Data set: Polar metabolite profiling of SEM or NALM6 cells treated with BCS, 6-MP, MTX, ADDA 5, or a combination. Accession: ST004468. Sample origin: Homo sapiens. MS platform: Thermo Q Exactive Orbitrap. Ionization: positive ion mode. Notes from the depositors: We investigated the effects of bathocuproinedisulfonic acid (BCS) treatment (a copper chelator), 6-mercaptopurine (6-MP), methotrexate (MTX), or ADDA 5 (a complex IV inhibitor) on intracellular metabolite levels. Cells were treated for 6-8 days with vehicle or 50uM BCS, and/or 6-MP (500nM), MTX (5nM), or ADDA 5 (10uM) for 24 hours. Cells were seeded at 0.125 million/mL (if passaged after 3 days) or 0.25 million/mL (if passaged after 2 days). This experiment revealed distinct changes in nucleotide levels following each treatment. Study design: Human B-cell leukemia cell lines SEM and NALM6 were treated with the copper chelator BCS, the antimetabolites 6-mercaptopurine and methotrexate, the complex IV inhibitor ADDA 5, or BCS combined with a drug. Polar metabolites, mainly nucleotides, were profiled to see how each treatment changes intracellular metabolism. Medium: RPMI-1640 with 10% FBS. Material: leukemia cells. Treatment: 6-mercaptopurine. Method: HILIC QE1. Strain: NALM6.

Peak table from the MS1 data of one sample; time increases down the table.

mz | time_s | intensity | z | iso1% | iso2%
399.346 | 72 | 5.9e4 | - | - | -
227.175 | 72 | 5.4e4 | - | - | -
75.093 | 72 | 5.2e4 | - | - | -
88.076 | 74 | 7.3e5 | - | - | -
113.107 | 74 | 5.6e5 | - | - | -
144.927 | 74 | 5.3e5 | - | - | -
128.953 | 74 | 5.3e5 | - | - | -
328.109 | 74 | 4.6e5 | - | - | -
297.134 | 74 | 3.9e5 | - | - | -
438.220 | 74 | 3.5e5 | - | - | -
150.127 | 74 | 1.4e5 | - | - | -
427.166 | 74 | 1.2e5 | - | - | -
116.107 | 74 | 1.1e5 | - | - | -
179.081 | 74 | 1.0e5 | - | - | -
234.917 | 74 | 9.8e4 | - | - | -
186.095 | 74 | 9.0e4 | - | - | -
182.165 | 74 | 8.8e4 | - | - | -
187.180 | 74 | 8.7e4 | - | - | -
485.219 | 74 | 8.5e4 | - | - | -
459.415 | 74 | 8.4e4 | - | - | -
158.165 | 74 | 7.6e4 | - | - | -
176.139 | 74 | 7.3e4 | - | - | -
80.049 | 74 | 6.9e4 | - | - | -
250.891 | 74 | 6.8e4 | - | - | -
308.167 | 74 | 6.7e4 | - | - | -
87.092 | 75 | 2.7e5 | - | - | -
202.180 | 75 | 2.0e5 | - | - | -
212.212 | 75 | 1.7e5 | - | - | -
259.088 | 75 | 1.6e5 | - | - | -
184.180 | 75 | 1.5e5 | - | - | -
421.334 | 75 | 1.4e5 | - | - | -
200.164 | 75 | 1.3e5 | - | - | -
286.248 | 75 | 1.2e5 | - | - | -
266.172 | 75 | 8.5e4 | - | - | -
119.081 | 75 | 7.5e4 | - | - | -
182.190 | 75 | 7.0e4 | - | - | -
314.196 | 75 | 7.0e4 | - | - | -
399.250 | 77 | 7.6e4 | - | - | -
156.990 | 77 | 6.2e4 | - | - | -
315.174 | 77 | 5.5e4 | - | - | -
88.112 | 82 | 8.1e4 | - | - | -
124.021 | 82 | 6.6e4 | - | - | -
140.126 | 83 | 7.1e4 | - | - | -
152.070 | 83 | 6.3e4 | - | - | -
236.110 | 83 | 5.8e4 | - | - | -
241.154 | 83 | 5.0e4 | - | - | -
216.195 | 85 | 7.3e4 | - | - | -
178.050 | 87 | 5.4e4 | - | - | -
160.901 | 88 | 1.1e5 | - | - | -
182.190 | 88 | 9.4e4 | - | - | -
188.128 | 88 | 7.5e4 | - | - | -
191.164 | 88 | 6.2e4 | - | - | -
171.047 | 88 | 5.5e4 | - | - | -
183.087 | 88 | 5.1e4 | - | - | -
115.087 | 88 | 4.8e4 | - | - | -
149.094 | 90 | 6.6e4 | - | - | -
112.050 | 92 | 6.5e5 | - | - | -
244.088 | 92 | 1.2e5 | - | - | -
151.050 | 92 | 1.1e5 | - | - | -
170.096 | 92 | 1.0e5 | - | - | -
144.138 | 92 | 9.8e4 | - | - | -
206.066 | 92 | 9.7e4 | - | - | -
133.060 | 92 | 8.6e4 | - | - | -
225.196 | 92 | 7.9e4 | - | - | -
196.133 | 92 | 7.3e4 | - | - | -
367.005 | 92 | 7.0e4 | - | - | -
145.097 | 92 | 6.8e4 | - | - | -
190.107 | 92 | 4.3e4 | - | - | -
149.082 | 93 | 4.8e5 | - | - | -
107.060 | 93 | 2.0e5 | - | - | -
166.097 | 93 | 1.7e5 | - | - | -
150.102 | 93 | 1.3e5 | - | - | -
97.076 | 93 | 9.8e4 | - | - | -
109.063 | 93 | 9.6e4 | - | - | -
156.029 | 93 | 8.6e4 | - | - | -
135.055 | 93 | 7.7e4 | - | - | -
165.077 | 93 | 7.6e4 | - | - | -
161.096 | 93 | 7.5e4 | - | - | -
261.067 | 93 | 7.3e4 | - | - | -
219.174 | 95 | 6.2e4 | - | - | -
165.029 | 95 | 5.7e4 | - | - | -
302.247 | 95 | 5.3e4 | - | - | -
123.091 | 96 | 7.2e4 | - | - | -
764.572 | 96 | 6.2e4 | - | - | -
213.087 | 96 | 6.0e4 | - | - | -
89.034 | 96 | 5.3e4 | - | - | -
214.089 | 96 | 4.5e4 | - | - | -
185.055 | 96 | 4.1e4 | - | - | -
124.732 | 98 | 1.2e5 | - | - | -
102.066 | 98 | 1.2e5 | - | - | -
248.091 | 98 | 8.9e4 | - | - | -
101.034 | 98 | 8.9e4 | - | - | -
187.180 | 98 | 7.0e4 | - | - | -
171.076 | 98 | 6.7e4 | - | - | -
98.074 | 98 | 6.3e4 | - | - | -
141.085 | 98 | 5.4e4 | - | - | -
178.050 | 98 | 5.2e4 | - | - | -
118.122 | 98 | 5.0e4 | - | - | -
152.047 | 98 | 4.8e4 | - | - | -
154.080 | 100 | 7.9e4 | - | - | -
